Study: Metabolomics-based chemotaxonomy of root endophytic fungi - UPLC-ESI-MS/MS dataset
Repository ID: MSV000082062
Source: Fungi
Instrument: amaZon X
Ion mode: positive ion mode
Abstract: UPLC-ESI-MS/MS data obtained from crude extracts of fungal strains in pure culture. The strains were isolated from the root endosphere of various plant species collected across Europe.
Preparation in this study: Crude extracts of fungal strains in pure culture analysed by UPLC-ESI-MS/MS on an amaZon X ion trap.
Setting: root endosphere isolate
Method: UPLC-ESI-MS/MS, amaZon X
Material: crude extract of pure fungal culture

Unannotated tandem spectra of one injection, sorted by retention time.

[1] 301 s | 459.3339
{"ms2": {"147.104": 76, "148.009": 45, "193.123": 59, "205.094": 80, "206.060": 23, "223.173": 60, "238.003": 89, "238.201": 28, "240.146": 52, "256.099": 311, "257.125": 27, "263.102": 67, "264.146": 36, "266.071": 36, "277.231": 25, "297.068": 33, "303.033": 41, "318.991": 24, "321.105": 313, "322.157": 76, "323.078": 40, "328.991": 27, "331.052": 131, "332.083": 44, "338.095": 28, "339.143": 999, "340.216": 201, "341.164": 104, "383.099": 199, "411.119": 32, "423.202": 37, "429.138": 124, "440.012": 29, "441.111": 870, "442.134": 287, "443.091": 113}}

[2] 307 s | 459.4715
{"ms2": {"205.130": 23, "211.087": 20, "223.095": 70, "240.097": 27, "256.136": 227, "257.125": 30, "266.164": 22, "321.137": 69, "322.128": 26, "331.098": 162, "332.072": 29, "339.153": 999, "340.152": 208, "341.148": 36, "441.153": 154, "442.196": 35}}

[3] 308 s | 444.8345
{"ms2": {"207.046": 110, "208.062": 25, "222.080": 29, "224.183": 23, "240.084": 252, "241.117": 36, "323.128": 999, "324.145": 159, "325.117": 84, "326.155": 34, "331.077": 127, "425.187": 44, "426.148": 25, "427.074": 61, "428.213": 23}}

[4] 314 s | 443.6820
{"ms2": {"196.060": 35, "207.065": 140, "207.993": 29, "211.106": 67, "224.094": 31, "239.026": 37, "240.062": 220, "240.974": 25, "242.140": 59, "250.115": 46, "269.084": 27, "271.120": 29, "279.118": 67, "281.084": 44, "283.149": 33, "298.012": 28, "299.051": 35, "322.185": 42, "323.150": 999, "324.121": 186, "325.154": 304, "331.119": 199, "367.082": 63, "370.741": 24, "381.032": 30, "382.150": 32, "407.114": 44, "409.025": 83, "410.024": 36, "410.962": 25, "412.057": 52, "424.084": 209, "424.269": 44, "425.133": 244, "426.207": 213, "427.171": 327}}

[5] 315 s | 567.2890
{"ms2": {"330.078": 113, "331.111": 317, "348.011": 115, "364.104": 322, "405.988": 103, "414.156": 110, "424.130": 132, "424.997": 187, "435.252": 160, "438.189": 110, "446.094": 112, "447.093": 718, "448.182": 279, "449.148": 240, "457.051": 119, "478.034": 108, "478.989": 129, "481.178": 154, "482.081": 160, "484.075": 106, "505.039": 276, "508.977": 162, "513.197": 102, "520.965": 128, "523.102": 165, "531.109": 228, "532.153": 177, "534.035": 169, "535.060": 490, "537.108": 459, "541.295": 149, "547.310": 108, "548.156": 992, "549.116": 999, "550.091": 966, "551.091": 590}}

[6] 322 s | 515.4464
{"ms2": {"243.139": 24, "249.136": 41, "261.161": 182, "262.128": 27, "279.134": 156, "280.079": 20, "294.143": 96, "312.154": 220, "313.137": 59, "322.150": 23, "331.166": 30, "377.156": 285, "378.124": 76, "395.168": 999, "396.187": 211, "397.170": 27, "497.154": 596, "498.157": 200, "499.141": 56}}

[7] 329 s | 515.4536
{"ms2": {"243.084": 21, "249.150": 66, "261.143": 208, "262.180": 36, "279.170": 145, "294.150": 86, "296.102": 23, "312.167": 258, "313.200": 50, "331.074": 23, "377.215": 389, "378.201": 87, "395.184": 999, "396.172": 237, "397.194": 44, "497.158": 692, "498.153": 161, "499.074": 23}}

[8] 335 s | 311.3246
{"ms2": {"107.106": 202, "109.145": 166, "121.143": 78, "123.088": 51, "125.061": 104, "135.128": 73, "137.087": 261, "149.078": 87, "153.005": 68, "155.003": 288, "156.115": 52, "159.141": 77, "161.040": 68, "163.108": 103, "167.076": 91, "173.005": 73, "174.988": 85, "177.163": 173, "183.034": 206, "187.126": 158, "189.085": 106, "191.172": 90, "193.058": 235, "201.051": 92, "205.102": 117, "207.046": 318, "215.091": 102, "219.087": 107, "223.123": 78, "233.095": 54, "235.052": 56, "243.109": 49, "261.080": 129, "275.173": 48, "293.141": 999, "294.104": 176}}

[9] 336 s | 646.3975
{"ms2": {"323.118": 101, "331.042": 150, "347.051": 54, "355.220": 45, "371.178": 47, "395.204": 50, "459.208": 42, "475.146": 999, "476.074": 266, "485.106": 61, "501.013": 48, "515.169": 137, "517.096": 43, "525.195": 96, "526.015": 71, "527.179": 183, "528.230": 79, "557.190": 52, "560.082": 73, "561.007": 44, "582.084": 47, "587.156": 47, "599.078": 73, "601.181": 80, "609.050": 44, "610.135": 88, "611.117": 129, "612.126": 54, "615.134": 180, "616.139": 61, "627.143": 384, "628.092": 607, "628.273": 96, "628.482": 47, "629.178": 659, "630.125": 237}}

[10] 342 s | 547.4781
{"ms2": {"377.189": 23, "497.160": 300, "498.183": 77, "515.145": 999, "516.180": 276, "517.191": 71, "529.119": 112, "530.206": 32}}

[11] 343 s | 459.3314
{"ms2": {"211.043": 263, "223.085": 26, "256.122": 35, "313.100": 32, "331.085": 999, "332.112": 178, "339.112": 291, "340.110": 76, "415.177": 24, "426.106": 27, "429.159": 53, "440.117": 77, "441.166": 190, "442.199": 117, "443.132": 134, "451.042": 21}}

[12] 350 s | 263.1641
{"ms2": {"176.007": 49, "189.007": 107, "191.008": 96, "216.992": 91, "218.999": 984, "220.005": 26, "221.003": 54, "231.013": 95, "235.035": 999, "236.068": 36, "245.022": 120}}

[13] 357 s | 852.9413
{"ms2": {"380.209": 30, "398.302": 236, "399.317": 38, "400.286": 24, "560.259": 49, "706.382": 999, "707.372": 559, "708.309": 123}}

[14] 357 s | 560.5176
{"ms2": {"331.080": 85, "366.198": 22, "367.339": 27, "380.242": 75, "381.337": 40, "398.259": 999, "399.301": 242, "433.047": 21, "439.261": 25, "511.223": 52, "529.163": 298, "530.256": 59, "541.088": 29, "543.144": 42, "544.142": 25}}

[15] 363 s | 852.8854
{"ms2": {"380.328": 26, "398.321": 166, "399.288": 26, "560.375": 64, "561.380": 41, "588.323": 77, "589.276": 44, "618.351": 64, "619.287": 52, "688.440": 181, "689.409": 82, "704.322": 29, "706.415": 999, "707.374": 417, "708.380": 134, "832.419": 178, "833.406": 76, "850.422": 215}}

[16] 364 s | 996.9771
{"ms2": {"380.303": 40, "398.322": 33, "399.320": 26, "688.361": 36, "689.396": 31, "706.411": 269, "707.372": 170, "708.436": 44, "734.426": 193, "735.381": 113, "748.422": 79, "749.346": 36, "762.456": 22, "764.403": 521, "765.385": 224, "766.430": 38, "790.379": 23, "834.464": 577, "835.453": 239, "836.499": 95, "850.480": 166, "851.487": 54, "852.467": 999, "853.440": 493, "854.439": 176, "978.488": 423, "979.482": 367, "980.480": 86}}

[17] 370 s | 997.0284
{"ms2": {"380.303": 26, "398.361": 46, "426.330": 51, "706.390": 194, "707.385": 112, "708.371": 34, "734.385": 256, "735.417": 124, "736.412": 21, "748.433": 87, "762.406": 21, "764.424": 350, "765.415": 142, "766.371": 40, "832.397": 30, "833.414": 23, "834.463": 647, "835.443": 212, "836.434": 74, "848.428": 21, "849.489": 28, "850.433": 262, "851.507": 112, "852.452": 999, "853.441": 570, "854.451": 201, "976.468": 29, "977.507": 29, "978.480": 474, "979.483": 270, "980.479": 97, "994.405": 52}}

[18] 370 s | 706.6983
{"ms2": {"349.196": 21, "380.306": 58, "382.173": 28, "398.320": 401, "399.293": 85, "400.421": 37, "417.100": 21, "455.116": 30, "469.052": 40, "560.297": 999, "561.289": 265, "562.285": 85, "567.178": 26, "585.075": 37, "586.231": 47, "598.027": 33, "637.272": 20, "641.144": 24, "646.353": 24, "648.273": 24, "669.020": 31, "670.073": 28, "671.055": 32, "673.222": 20, "676.303": 23, "677.255": 26, "687.086": 88, "687.271": 73, "688.108": 80, "688.383": 49, "689.231": 183, "690.013": 31, "704.427": 21}}

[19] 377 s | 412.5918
{"ms2": {"119.056": 76, "129.084": 129, "175.056": 85, "183.083": 76, "185.010": 68, "207.129": 152, "227.194": 73, "251.068": 113, "256.168": 71, "260.290": 74, "267.126": 137, "268.095": 77, "269.133": 68, "291.085": 85, "323.053": 72, "327.226": 111, "331.116": 74, "338.834": 74, "352.973": 114, "368.186": 78, "370.186": 74, "375.081": 109, "377.141": 209, "381.150": 102, "382.227": 225, "383.025": 115, "383.231": 70, "383.923": 79, "384.254": 78, "393.187": 324, "394.249": 999, "395.225": 510, "396.267": 945, "397.196": 404, "398.163": 87, "410.239": 801}}

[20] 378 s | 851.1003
{"ms2": {"347.014": 22, "380.385": 36, "398.353": 117, "399.271": 47, "560.319": 118, "561.348": 36, "588.335": 85, "589.403": 24, "595.035": 66, "613.044": 37, "618.273": 83, "619.322": 43, "686.343": 27, "688.423": 179, "689.440": 65, "704.404": 99, "705.354": 74, "706.367": 999, "707.372": 354, "708.437": 41, "724.079": 96, "725.068": 33, "764.488": 38, "817.253": 27, "818.149": 23, "831.258": 153, "832.349": 177, "833.373": 82, "834.388": 34, "848.336": 40}}

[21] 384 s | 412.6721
{"ms2": {"129.084": 184, "138.991": 133, "145.116": 135, "151.178": 107, "155.067": 209, "156.075": 161, "161.100": 105, "173.174": 161, "175.109": 146, "199.084": 160, "206.259": 251, "207.191": 250, "234.116": 183, "246.178": 122, "249.305": 113, "262.084": 132, "267.161": 342, "333.209": 116, "341.295": 448, "347.053": 122, "364.272": 173, "369.213": 106, "375.126": 176, "380.178": 106, "382.292": 201, "383.297": 104, "384.804": 186, "393.042": 552, "393.821": 190, "394.278": 391, "394.775": 133, "395.302": 124, "396.231": 702, "397.170": 999, "397.337": 411, "398.224": 199}}

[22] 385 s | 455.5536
{"ms2": {"201.120": 55, "203.072": 63, "211.148": 86, "261.111": 55, "277.181": 43, "279.109": 54, "281.117": 40, "291.071": 64, "293.036": 56, "311.159": 51, "313.148": 55, "315.149": 43, "319.147": 126, "331.099": 434, "332.086": 52, "335.176": 264, "336.221": 53, "337.195": 181, "339.098": 49, "343.082": 65, "379.139": 40, "389.098": 117, "397.102": 42, "401.138": 999, "402.133": 231, "409.108": 57, "419.153": 337, "420.166": 61, "421.230": 107, "425.198": 46, "433.145": 79, "436.162": 229, "437.153": 925, "438.149": 283, "439.208": 387, "448.018": 52}}

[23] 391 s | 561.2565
{"ms2": {"156.993": 54, "158.178": 39, "158.991": 33, "163.002": 103, "165.144": 42, "167.959": 46, "170.053": 26, "171.106": 34, "172.991": 83, "177.116": 30, "183.084": 25, "185.098": 270, "186.088": 24, "189.018": 28, "196.898": 47, "199.084": 866, "199.928": 50, "209.041": 88, "217.070": 260, "227.071": 372, "227.993": 34, "237.022": 39, "245.105": 876, "246.112": 140, "263.110": 594, "264.107": 55, "281.058": 999, "282.023": 64, "283.116": 29, "354.334": 36, "390.866": 67, "506.611": 56, "507.025": 43, "542.712": 100, "543.152": 33, "543.607": 24}}

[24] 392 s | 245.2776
{"ms2": {"105.097": 20, "107.003": 31, "117.117": 45, "119.098": 44, "129.028": 37, "131.079": 137, "133.034": 32, "143.010": 49, "145.099": 43, "147.139": 22, "148.954": 40, "157.037": 192, "159.099": 111, "160.092": 30, "161.079": 65, "163.076": 76, "171.073": 138, "172.991": 59, "175.032": 46, "177.034": 96, "179.105": 96, "181.008": 28, "183.076": 95, "185.102": 388, "189.065": 64, "199.115": 999, "201.092": 60, "203.097": 60, "209.095": 90, "217.112": 164, "224.992": 22, "227.070": 549}}

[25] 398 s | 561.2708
{"ms2": {"157.085": 51, "163.151": 74, "171.103": 99, "175.101": 47, "183.130": 68, "185.088": 175, "199.094": 705, "200.136": 107, "209.069": 64, "217.154": 156, "219.109": 74, "227.116": 204, "245.106": 999, "246.135": 125, "263.101": 563, "279.770": 69, "280.202": 57, "281.082": 763, "357.063": 159, "399.049": 56, "415.031": 61, "417.143": 46, "440.140": 46, "459.156": 53, "470.039": 40, "475.314": 47, "511.066": 43, "525.193": 47, "527.998": 48, "541.228": 120, "542.097": 135, "542.968": 131, "543.222": 73, "544.025": 150, "544.978": 52, "545.173": 74}}

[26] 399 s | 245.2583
{"ms2": {"105.093": 37, "107.116": 30, "117.040": 44, "119.154": 32, "129.052": 51, "131.121": 65, "133.092": 61, "141.126": 50, "143.052": 84, "145.100": 102, "146.977": 56, "157.088": 120, "159.077": 137, "161.036": 41, "165.081": 48, "167.052": 20, "169.019": 21, "171.090": 217, "173.099": 55, "175.041": 38, "179.037": 39, "181.055": 22, "183.148": 66, "185.114": 435, "186.118": 22, "187.073": 23, "189.086": 90, "197.125": 27, "199.102": 999, "201.053": 100, "203.100": 116, "209.098": 130, "216.785": 24, "217.154": 107, "225.164": 30, "227.080": 655}}

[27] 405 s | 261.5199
{"ms2": {"105.126": 31, "117.070": 27, "121.086": 47, "131.065": 27, "145.081": 135, "147.051": 46, "149.063": 75, "155.120": 31, "157.022": 35, "159.103": 57, "161.090": 35, "171.086": 66, "173.060": 143, "175.047": 32, "177.097": 61, "179.102": 29, "183.059": 118, "187.100": 88, "192.048": 27, "197.120": 263, "198.145": 61, "199.062": 105, "200.047": 25, "201.102": 209, "202.054": 50, "205.090": 28, "215.078": 562, "216.139": 38, "217.088": 48, "219.074": 29, "225.077": 161, "226.094": 29, "231.085": 28, "233.115": 134, "243.072": 999, "244.089": 182}}

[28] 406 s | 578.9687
{"ms2": {"199.071": 71, "225.051": 77, "274.897": 51, "282.959": 66, "301.041": 999, "302.032": 268, "320.208": 138, "321.679": 70, "344.024": 77, "348.707": 72, "353.929": 57, "400.959": 54, "417.916": 48, "419.088": 94, "439.991": 102, "460.178": 84, "479.262": 52, "482.365": 55, "483.273": 53, "487.084": 85, "498.960": 72, "501.491": 51, "532.555": 129, "534.048": 149, "543.150": 80, "544.303": 55, "552.209": 48, "558.988": 93, "559.307": 70, "560.053": 81, "560.226": 55, "561.075": 192, "561.822": 70, "562.193": 48, "563.141": 161, "568.055": 93}}

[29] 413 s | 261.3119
{"ms2": {"117.119": 78, "120.047": 65, "131.042": 177, "133.077": 70, "145.011": 67, "157.084": 67, "159.001": 147, "161.077": 90, "162.940": 62, "165.024": 56, "173.140": 272, "174.178": 86, "177.022": 122, "179.022": 135, "182.971": 135, "184.075": 155, "184.967": 69, "187.163": 135, "197.161": 238, "198.084": 70, "199.096": 118, "201.041": 234, "207.046": 138, "212.941": 68, "214.039": 112, "214.227": 65, "215.050": 377, "215.971": 86, "225.031": 172, "231.147": 79, "232.990": 157, "233.113": 50, "241.046": 153, "243.075": 999, "244.066": 137, "245.054": 206}}

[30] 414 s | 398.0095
{"ms2": {"121.109": 89, "126.155": 297, "128.060": 112, "129.114": 149, "131.093": 142, "133.106": 228, "142.080": 258, "143.071": 203, "145.069": 310, "147.114": 181, "150.139": 134, "155.060": 108, "157.107": 660, "159.099": 391, "169.074": 153, "171.108": 200, "175.091": 93, "183.125": 157, "185.088": 147, "197.110": 221, "211.119": 305, "213.128": 90, "224.121": 95, "225.147": 128, "253.138": 555, "254.183": 119, "326.246": 101, "327.264": 999, "328.245": 159, "339.185": 100, "368.270": 135, "380.252": 293, "381.325": 124, "382.258": 649, "383.291": 626, "396.245": 271}}

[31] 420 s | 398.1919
{"ms2": {"115.083": 212, "119.014": 207, "126.129": 370, "128.115": 327, "133.109": 934, "135.049": 358, "142.183": 456, "146.036": 211, "157.089": 453, "159.040": 206, "162.834": 318, "171.083": 290, "185.055": 319, "197.069": 379, "253.181": 276, "285.003": 262, "313.156": 289, "317.084": 230, "322.149": 401, "324.991": 215, "327.110": 433, "327.307": 482, "339.200": 202, "351.169": 181, "352.128": 395, "354.127": 267, "368.204": 273, "370.945": 233, "378.154": 239, "379.149": 704, "380.076": 331, "380.296": 329, "381.205": 207, "382.193": 737, "383.263": 254, "396.244": 999}}

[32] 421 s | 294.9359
{"ms2": {"107.100": 26, "109.105": 537, "119.099": 60, "121.082": 34, "123.047": 54, "125.073": 189, "135.061": 46, "137.058": 327, "139.071": 37, "141.035": 46, "147.052": 91, "149.054": 38, "151.029": 27, "153.024": 151, "155.047": 847, "161.103": 65, "165.054": 60, "167.104": 48, "168.985": 30, "171.112": 37, "175.058": 163, "179.053": 51, "189.102": 136, "193.044": 999, "194.085": 31, "195.054": 41, "203.067": 77, "207.080": 183, "207.996": 50, "217.041": 49, "221.019": 51, "227.057": 25, "244.982": 29, "263.113": 299, "275.126": 33, "277.141": 267}}

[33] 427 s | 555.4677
{"ms2": {"268.109": 36, "301.139": 23, "302.101": 29, "319.123": 130, "320.161": 22, "334.154": 26, "336.141": 36, "351.066": 49, "352.137": 345, "353.163": 90, "362.187": 22, "417.165": 23, "435.170": 999, "436.142": 267, "437.105": 29, "471.098": 84, "472.083": 21, "537.094": 117, "538.073": 56}}

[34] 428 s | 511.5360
{"ms2": {"211.013": 51, "257.066": 31, "275.150": 113, "276.083": 32, "308.177": 263, "309.175": 40, "310.136": 40, "331.102": 87, "369.153": 46, "385.087": 32, "391.178": 999, "392.179": 222, "393.181": 39, "413.144": 33, "415.082": 58, "426.240": 36, "450.989": 38, "452.026": 67, "453.038": 42, "455.008": 60, "457.185": 42, "466.126": 39, "469.147": 36, "476.143": 36, "477.195": 51, "479.059": 33, "479.989": 88, "481.162": 47, "481.988": 31, "484.067": 101, "485.031": 55, "492.058": 162, "492.213": 40, "493.178": 276, "494.157": 152, "495.207": 149}}

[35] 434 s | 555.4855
{"ms2": {"301.112": 66, "319.145": 176, "335.037": 46, "351.097": 86, "352.171": 344, "353.156": 48, "354.227": 47, "362.085": 68, "385.089": 39, "435.171": 999, "436.148": 312, "437.269": 96, "461.150": 81, "467.148": 65, "470.957": 60, "472.054": 47, "477.094": 44, "479.258": 48, "481.086": 50, "483.050": 43, "491.019": 49, "496.156": 40, "497.046": 112, "511.081": 82, "513.101": 102, "513.986": 64, "518.162": 37, "519.154": 62, "521.200": 322, "525.995": 41, "528.144": 54, "536.054": 93, "536.321": 46, "537.144": 379, "538.127": 253, "539.182": 325}}

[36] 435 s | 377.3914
{"ms2": {"152.047": 21, "163.938": 50, "192.103": 29, "195.089": 58, "196.126": 26, "209.093": 82, "235.091": 25, "251.016": 22, "277.021": 38, "278.048": 122, "278.937": 20, "279.145": 64, "287.053": 27, "313.080": 53, "315.144": 76, "316.202": 37, "321.022": 27, "329.144": 114, "330.043": 46, "333.206": 473, "334.216": 109, "347.068": 86, "349.175": 82, "354.704": 26, "358.002": 27, "359.145": 999, "360.156": 202}}

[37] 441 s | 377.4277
{"ms2": {"150.128": 97, "163.084": 134, "187.054": 77, "190.129": 101, "196.985": 91, "201.147": 153, "209.008": 93, "223.110": 116, "227.178": 69, "232.053": 81, "235.047": 112, "250.111": 92, "251.086": 206, "271.052": 85, "279.282": 134, "289.958": 73, "293.100": 65, "297.012": 68, "307.115": 177, "312.993": 684, "314.058": 118, "315.095": 548, "315.958": 109, "320.180": 70, "329.214": 79, "331.125": 83, "332.158": 73, "333.163": 799, "334.252": 88, "341.038": 92, "345.030": 87, "349.092": 72, "358.176": 362, "359.103": 999, "360.255": 365, "361.204": 114}}

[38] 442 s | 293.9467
{"ms2": {"109.078": 84, "125.100": 79, "137.071": 148, "139.057": 75, "151.005": 81, "155.079": 109, "159.029": 171, "163.008": 72, "177.109": 110, "178.062": 68, "183.050": 262, "187.146": 78, "189.117": 138, "193.026": 186, "205.085": 63, "207.097": 119, "208.086": 336, "209.070": 999, "210.100": 69, "213.211": 61, "215.043": 106, "217.097": 439, "219.110": 99, "221.067": 79, "231.191": 81, "234.130": 77, "248.992": 180, "249.204": 153, "249.991": 68, "257.224": 151, "261.090": 174, "264.092": 81, "274.116": 128, "275.100": 516, "275.250": 82, "276.106": 61}}

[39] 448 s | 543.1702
{"ms2": {"286.159": 62, "287.147": 31, "470.112": 21, "477.166": 71, "478.263": 36, "482.942": 31, "484.993": 59, "486.110": 158, "487.104": 768, "488.065": 284, "489.080": 82, "496.061": 32, "497.096": 74, "498.107": 46, "499.118": 23, "500.145": 24, "501.022": 22, "509.214": 29, "509.988": 28, "512.015": 82, "513.056": 46, "514.053": 187, "515.059": 999, "515.611": 29, "516.078": 312, "517.058": 56, "523.109": 30, "524.058": 128, "525.091": 149, "526.164": 78, "527.100": 53}}

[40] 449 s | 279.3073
{"ms2": {"109.130": 161, "119.998": 111, "123.030": 116, "132.976": 162, "135.006": 391, "147.128": 232, "149.095": 290, "150.950": 148, "153.002": 310, "159.066": 177, "161.068": 127, "163.146": 241, "176.129": 111, "179.988": 999, "181.983": 113, "185.178": 237, "189.061": 137, "195.070": 270, "196.178": 150, "199.023": 114, "205.096": 254, "217.162": 111, "218.096": 134, "221.069": 191, "231.151": 303, "233.063": 238, "235.120": 155, "241.131": 147, "243.105": 681, "245.056": 329, "249.049": 376, "259.176": 955, "260.116": 160, "261.125": 477, "261.872": 148, "264.053": 169}}
